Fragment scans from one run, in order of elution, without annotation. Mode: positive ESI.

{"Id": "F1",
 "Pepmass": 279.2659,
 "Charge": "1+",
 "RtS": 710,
 "mz": [149.1279, 173.1795, 177.2104, 200.9338, 201.1848, 205.1283, 219.1213, 261.2106],
 "i": [1000, 49, 33, 119, 145, 611, 865, 53]}

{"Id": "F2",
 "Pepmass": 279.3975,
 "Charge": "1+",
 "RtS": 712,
 "mz": [147.1793, 149.1078, 167.0858, 201.1094, 205.1184, 219.1265, 243.1789],
 "i": [45, 950, 27, 132, 544, 1000, 24]}

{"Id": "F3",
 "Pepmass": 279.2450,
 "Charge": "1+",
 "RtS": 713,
 "mz": [149.1400, 167.1047, 201.1539, 205.1550, 215.1170, 219.1443, 223.1597, 251.1628, 261.0229],
 "i": [1000, 93, 107, 489, 76, 995, 68, 27, 27]}

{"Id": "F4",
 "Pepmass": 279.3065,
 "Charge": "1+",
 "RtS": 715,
 "mz": [149.1397, 191.0417, 201.0778, 205.1543, 219.1088, 247.0545],
 "i": [871, 80, 207, 333, 1000, 48]}

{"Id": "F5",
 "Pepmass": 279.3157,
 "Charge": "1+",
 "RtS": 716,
 "mz": [149.1321, 201.1040, 205.1149, 219.1368, 237.9294, 261.2122],
 "i": [599, 53, 503, 1000, 21, 74]}

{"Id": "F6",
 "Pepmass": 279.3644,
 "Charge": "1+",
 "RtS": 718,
 "mz": [149.1263, 159.1484, 174.2114, 191.1711, 201.1783, 204.2391, 205.0929, 219.1353, 221.2419, 223.1170],
 "i": [529, 24, 26, 26, 155, 25, 344, 1000, 42, 34]}

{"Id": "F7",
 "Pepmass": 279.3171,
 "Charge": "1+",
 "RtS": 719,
 "mz": [149.1281, 201.1352, 204.2100, 205.0916, 215.2106, 219.1305],
 "i": [708, 158, 29, 257, 24, 1000]}

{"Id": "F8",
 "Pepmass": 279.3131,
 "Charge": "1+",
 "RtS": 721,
 "mz": [149.0994, 167.1169, 173.0265, 183.1484, 201.0944, 205.1246, 219.0946, 246.0858],
 "i": [924, 28, 26, 75, 186, 436, 1000, 29]}

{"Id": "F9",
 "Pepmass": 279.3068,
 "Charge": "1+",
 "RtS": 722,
 "mz": [149.1183, 201.1342, 205.0725, 219.1479, 223.1761, 261.0854],
 "i": [791, 237, 608, 1000, 133, 23]}

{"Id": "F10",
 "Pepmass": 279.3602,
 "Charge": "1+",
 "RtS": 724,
 "mz": [149.1103, 171.0232, 201.1231, 205.1368, 215.2419, 219.1233, 223.1170, 223.8983, 257.0233, 261.1797],
 "i": [987, 41, 135, 316, 68, 1000, 54, 45, 52, 32]}

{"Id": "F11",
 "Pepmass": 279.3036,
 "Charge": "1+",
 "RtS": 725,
 "mz": [149.1382, 201.1807, 205.1048, 219.1300],
 "i": [948, 149, 379, 1000]}

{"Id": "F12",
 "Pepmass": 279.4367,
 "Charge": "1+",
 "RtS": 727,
 "mz": [149.1280, 167.1169, 187.1482, 201.1273, 205.1457, 219.1002, 232.9608],
 "i": [420, 28, 30, 196, 372, 1000, 28]}

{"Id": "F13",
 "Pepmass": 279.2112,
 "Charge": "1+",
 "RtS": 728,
 "mz": [149.1086, 167.0568, 173.1255, 194.9921, 201.1690, 203.2105, 205.1533, 219.1134, 223.0328, 276.0234],
 "i": [841, 21, 53, 37, 144, 36, 300, 1000, 38, 63]}

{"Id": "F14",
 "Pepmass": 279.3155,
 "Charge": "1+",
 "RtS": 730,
 "mz": [149.1488, 173.0232, 201.0574, 205.1399, 219.1694, 223.1544, 243.1381, 261.1790],
 "i": [756, 42, 109, 414, 1000, 35, 25, 23]}

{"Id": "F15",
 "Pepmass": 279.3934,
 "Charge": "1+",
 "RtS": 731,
 "mz": [149.1062, 172.0234, 173.1792, 191.1170, 201.1775, 205.1553, 219.1425, 220.1311, 223.1973, 255.8673],
 "i": [800, 24, 23, 20, 98, 287, 1000, 51, 63, 22]}

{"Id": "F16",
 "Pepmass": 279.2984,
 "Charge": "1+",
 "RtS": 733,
 "mz": [149.1347, 163.1480, 201.0791, 205.0984, 219.1091, 219.8989, 237.1796, 261.0233],
 "i": [626, 54, 57, 308, 1000, 40, 31, 37]}

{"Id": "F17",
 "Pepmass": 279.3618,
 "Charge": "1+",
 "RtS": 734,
 "mz": [149.1175, 201.1196, 205.0806, 219.1072, 223.1485, 233.2108, 243.1483],
 "i": [418, 65, 283, 1000, 39, 25, 39]}

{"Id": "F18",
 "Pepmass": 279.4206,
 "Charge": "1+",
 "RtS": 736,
 "mz": [149.1628, 173.0897, 204.1231, 205.1226, 219.1401, 221.1169, 243.1166, 261.2261],
 "i": [1000, 85, 137, 412, 930, 37, 44, 91]}

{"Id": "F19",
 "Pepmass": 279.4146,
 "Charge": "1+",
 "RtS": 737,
 "mz": [149.1300, 201.1116, 203.1483, 205.1044, 215.1488, 219.1274],
 "i": [557, 146, 55, 173, 60, 1000]}

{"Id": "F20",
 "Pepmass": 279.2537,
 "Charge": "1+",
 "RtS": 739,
 "mz": [149.1377, 173.1482, 194.1795, 201.1007, 205.0475, 205.2362, 219.1082, 223.2484, 255.9608, 261.1616],
 "i": [894, 48, 81, 427, 410, 53, 1000, 96, 44, 46]}

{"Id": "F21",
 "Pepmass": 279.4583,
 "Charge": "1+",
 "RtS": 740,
 "mz": [149.1149, 191.0903, 201.0839, 205.0665, 219.1185, 220.0653, 223.1985, 242.9920, 261.1122],
 "i": [610, 21, 138, 400, 1000, 21, 42, 25, 24]}

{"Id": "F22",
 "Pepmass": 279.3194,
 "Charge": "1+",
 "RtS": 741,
 "mz": [149.1241, 201.1473, 205.1623, 219.1026, 223.1484],
 "i": [486, 99, 209, 1000, 26]}

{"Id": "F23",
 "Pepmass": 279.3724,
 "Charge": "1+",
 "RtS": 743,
 "mz": [149.1181, 173.2165, 179.0544, 201.1232, 205.0644, 219.1404, 243.1981],
 "i": [627, 23, 36, 159, 225, 1000, 79]}

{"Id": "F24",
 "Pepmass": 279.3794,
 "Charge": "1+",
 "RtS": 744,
 "mz": [149.1246, 191.1897, 201.2158, 205.1578, 219.1335, 223.1022, 233.0855, 237.0861, 243.2049],
 "i": [1000, 62, 74, 394, 870, 56, 40, 37, 25]}

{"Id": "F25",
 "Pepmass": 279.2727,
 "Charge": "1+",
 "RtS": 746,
 "mz": [149.1306, 201.1548, 205.1130, 219.1469, 221.1168, 222.1795, 223.1666, 225.0856, 233.0623, 261.1969],
 "i": [832, 167, 199, 1000, 36, 28, 52, 28, 121, 61]}

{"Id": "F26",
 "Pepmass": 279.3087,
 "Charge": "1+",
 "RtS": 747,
 "mz": [149.1550, 201.1153, 205.1558, 219.1148, 220.1337, 243.2732, 251.0411, 256.9607],
 "i": [563, 70, 339, 1000, 28, 45, 39, 40]}

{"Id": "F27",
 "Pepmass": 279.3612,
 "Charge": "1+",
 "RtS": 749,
 "mz": [149.1310, 201.1083, 205.1847, 219.1013, 223.1168, 261.1015],
 "i": [618, 273, 180, 1000, 33, 52]}

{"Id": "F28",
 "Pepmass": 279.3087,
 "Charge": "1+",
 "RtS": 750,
 "mz": [149.0827, 175.1166, 187.2421, 201.1181, 205.1614, 219.1008, 251.1533],
 "i": [646, 23, 23, 405, 273, 1000, 21]}

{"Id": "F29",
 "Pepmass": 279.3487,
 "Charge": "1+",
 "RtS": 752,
 "mz": [149.1096, 201.1137, 205.1589, 215.0545, 219.1025, 261.2109],
 "i": [739, 96, 261, 21, 1000, 28]}

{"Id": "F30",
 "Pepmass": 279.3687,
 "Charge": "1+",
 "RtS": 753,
 "mz": [149.1084, 173.1172, 190.1482, 195.2111, 201.1104, 204.0581, 205.1339, 219.1535, 233.1796, 261.1483],
 "i": [686, 21, 27, 21, 255, 31, 314, 1000, 26, 37]}

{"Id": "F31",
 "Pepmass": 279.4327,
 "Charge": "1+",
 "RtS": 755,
 "mz": [143.1796, 149.1172, 201.0983, 205.1489, 219.1502],
 "i": [27, 546, 30, 183, 1000]}

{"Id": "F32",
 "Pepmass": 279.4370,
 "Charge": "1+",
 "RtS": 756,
 "mz": [149.1011, 167.1170, 201.0717, 205.0008, 205.1489, 219.1229, 220.1171, 221.0233, 233.0861, 261.1835],
 "i": [752, 27, 216, 168, 32, 1000, 27, 27, 28, 47]}

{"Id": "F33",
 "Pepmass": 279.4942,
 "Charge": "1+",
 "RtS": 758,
 "mz": [149.1227, 201.1295, 201.2410, 205.1534, 219.1195, 243.3047, 261.1971],
 "i": [475, 87, 21, 275, 1000, 25, 38]}

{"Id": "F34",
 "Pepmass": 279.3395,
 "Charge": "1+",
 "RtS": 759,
 "mz": [149.0971, 191.1476, 201.1118, 204.1183, 205.1017, 219.0889, 238.0540, 243.2707, 255.8983],
 "i": [946, 31, 98, 24, 296, 1000, 21, 34, 51]}

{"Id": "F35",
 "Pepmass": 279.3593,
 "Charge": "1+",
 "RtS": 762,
 "mz": [149.1568, 201.1916, 204.7732, 205.1791, 219.1754],
 "i": [1000, 122, 46, 147, 510]}

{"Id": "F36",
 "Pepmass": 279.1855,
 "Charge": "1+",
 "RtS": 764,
 "mz": [149.1393, 167.1481, 201.0588, 205.1341, 219.1657, 223.0374, 241.2421, 261.2728],
 "i": [1000, 70, 379, 328, 629, 81, 61, 39]}

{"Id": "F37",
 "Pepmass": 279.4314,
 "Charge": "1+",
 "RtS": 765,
 "mz": [149.1221, 167.0807, 201.0306, 205.1332, 219.1402, 223.2043],
 "i": [812, 24, 87, 274, 1000, 40]}

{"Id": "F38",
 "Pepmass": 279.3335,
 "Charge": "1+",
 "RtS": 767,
 "mz": [149.1339, 167.1480, 171.1792, 201.1034, 205.1599, 219.1189, 223.1552, 233.2419],
 "i": [793, 25, 61, 198, 404, 1000, 94, 82]}

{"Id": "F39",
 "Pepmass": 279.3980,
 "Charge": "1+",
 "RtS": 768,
 "mz": [149.0771, 182.9295, 191.1482, 201.1604, 204.7796, 205.1304, 219.0943, 223.1061, 255.9299, 261.1478],
 "i": [841, 51, 34, 114, 92, 340, 1000, 45, 29, 22]}

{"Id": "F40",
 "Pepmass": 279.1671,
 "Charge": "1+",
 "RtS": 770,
 "mz": [149.1419, 191.1484, 201.1505, 202.2103, 205.1486, 215.2107, 219.1034, 222.2103, 238.0234, 261.2105],
 "i": [1000, 44, 194, 28, 324, 48, 991, 29, 29, 24]}

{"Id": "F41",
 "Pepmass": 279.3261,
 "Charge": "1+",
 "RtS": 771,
 "mz": [149.0889, 201.1096, 204.9114, 205.1497, 209.1481, 219.1116, 237.9984, 243.2732, 261.0890],
 "i": [466, 112, 118, 185, 27, 1000, 24, 28, 21]}

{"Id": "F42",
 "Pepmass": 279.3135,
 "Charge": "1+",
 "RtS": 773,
 "mz": [149.1244, 190.9993, 201.1322, 204.1796, 205.1037, 205.2343, 219.1342, 223.1793, 238.0467, 261.1808],
 "i": [1000, 33, 127, 33, 351, 62, 932, 57, 44, 28]}

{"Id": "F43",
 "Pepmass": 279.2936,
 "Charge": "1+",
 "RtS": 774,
 "mz": [149.1040, 201.0867, 205.1615, 219.1374, 223.2226],
 "i": [667, 158, 336, 1000, 23]}

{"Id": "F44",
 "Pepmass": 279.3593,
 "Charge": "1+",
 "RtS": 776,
 "mz": [149.1084, 150.0858, 167.0434, 201.1362, 205.1206, 219.1190],
 "i": [533, 23, 38, 158, 260, 1000]}

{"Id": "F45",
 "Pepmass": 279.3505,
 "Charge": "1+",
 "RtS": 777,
 "mz": [149.1237, 173.0575, 201.1070, 205.1572, 219.1119, 243.1726],
 "i": [371, 56, 145, 75, 1000, 26]}

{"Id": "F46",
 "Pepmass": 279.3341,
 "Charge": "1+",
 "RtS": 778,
 "mz": [149.1134, 173.1863, 201.1166, 205.1649, 219.1610, 223.1499, 261.1484],
 "i": [766, 39, 113, 318, 1000, 37, 39]}

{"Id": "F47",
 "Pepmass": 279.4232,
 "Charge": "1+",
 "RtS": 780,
 "mz": [149.1088, 201.1324, 205.0945, 219.1515, 223.2070],
 "i": [501, 103, 343, 1000, 27]}

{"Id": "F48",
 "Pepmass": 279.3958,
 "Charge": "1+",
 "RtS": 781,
 "mz": [149.1143, 201.1159, 204.8086, 205.1163, 219.1517, 223.1019, 261.0984],
 "i": [470, 51, 46, 221, 1000, 35, 34]}

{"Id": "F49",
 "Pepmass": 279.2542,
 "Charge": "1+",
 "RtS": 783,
 "mz": [149.1000, 167.0235, 201.0977, 205.1017, 219.1326, 229.1483, 252.1501, 261.2461],
 "i": [907, 23, 131, 504, 1000, 30, 45, 79]}

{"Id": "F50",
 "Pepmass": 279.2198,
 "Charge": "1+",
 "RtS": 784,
 "mz": [149.1251, 173.1793, 191.2055, 201.1353, 205.1596, 215.2107, 219.1157, 223.1169, 225.1174, 272.8983],
 "i": [774, 33, 81, 137, 188, 46, 1000, 30, 45, 23]}

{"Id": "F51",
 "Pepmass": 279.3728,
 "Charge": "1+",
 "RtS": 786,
 "mz": [149.1298, 165.1169, 167.1475, 191.1496, 201.1113, 205.2124, 209.1802, 219.0900, 237.2107, 261.1988],
 "i": [670, 27, 34, 44, 304, 353, 23, 1000, 73, 84]}

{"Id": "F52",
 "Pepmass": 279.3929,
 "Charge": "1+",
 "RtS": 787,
 "mz": [149.1402, 191.2107, 201.2079, 205.0754, 219.1086],
 "i": [395, 42, 173, 399, 1000]}

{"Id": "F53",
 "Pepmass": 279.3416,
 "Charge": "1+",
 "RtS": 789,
 "mz": [149.1350, 167.1158, 192.2107, 201.0792, 203.7731, 205.1202, 219.1229, 219.2647, 261.2421, 262.1479],
 "i": [777, 47, 50, 111, 46, 688, 1000, 131, 29, 24]}

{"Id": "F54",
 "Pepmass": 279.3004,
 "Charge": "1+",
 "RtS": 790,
 "mz": [149.1149, 187.1480, 201.1346, 204.7707, 205.1577, 219.1219, 222.9294, 261.1464],
 "i": [544, 22, 155, 47, 487, 1000, 47, 57]}

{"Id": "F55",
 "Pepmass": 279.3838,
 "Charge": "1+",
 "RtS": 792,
 "mz": [149.1617, 166.9013, 201.1337, 204.7665, 205.1206, 219.1268, 238.2422, 243.2980],
 "i": [414, 22, 134, 48, 194, 1000, 23, 63]}

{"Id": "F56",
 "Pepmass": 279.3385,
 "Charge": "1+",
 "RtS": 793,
 "mz": [149.0926, 201.1029, 205.1494, 215.1485, 219.1041, 221.0544, 243.2418],
 "i": [739, 251, 330, 24, 1000, 23, 30]}

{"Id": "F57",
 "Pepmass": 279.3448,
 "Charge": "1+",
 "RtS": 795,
 "mz": [149.0972, 201.1082, 204.7794, 205.0992, 219.1202, 223.1321, 237.1768, 261.2026],
 "i": [733, 235, 27, 161, 1000, 43, 22, 33]}

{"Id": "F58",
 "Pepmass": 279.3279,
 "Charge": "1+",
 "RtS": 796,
 "mz": [149.1420, 191.1384, 201.0773, 205.0930, 219.1228, 261.2271],
 "i": [505, 29, 52, 227, 1000, 26]}

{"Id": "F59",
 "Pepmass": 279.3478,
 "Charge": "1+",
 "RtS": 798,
 "mz": [149.1369, 173.0984, 197.1169, 201.1234, 205.1335, 219.1228, 223.1739],
 "i": [473, 47, 30, 187, 383, 1000, 21]}

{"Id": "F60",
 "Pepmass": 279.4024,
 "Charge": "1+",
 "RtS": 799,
 "mz": [149.1194, 201.1589, 204.8942, 205.2007, 219.1604, 243.0233, 261.1483],
 "i": [868, 146, 99, 240, 1000, 48, 29]}

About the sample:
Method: positive mode, ion trap
Run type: blank
Title: C.lacinia e T. diversifolia
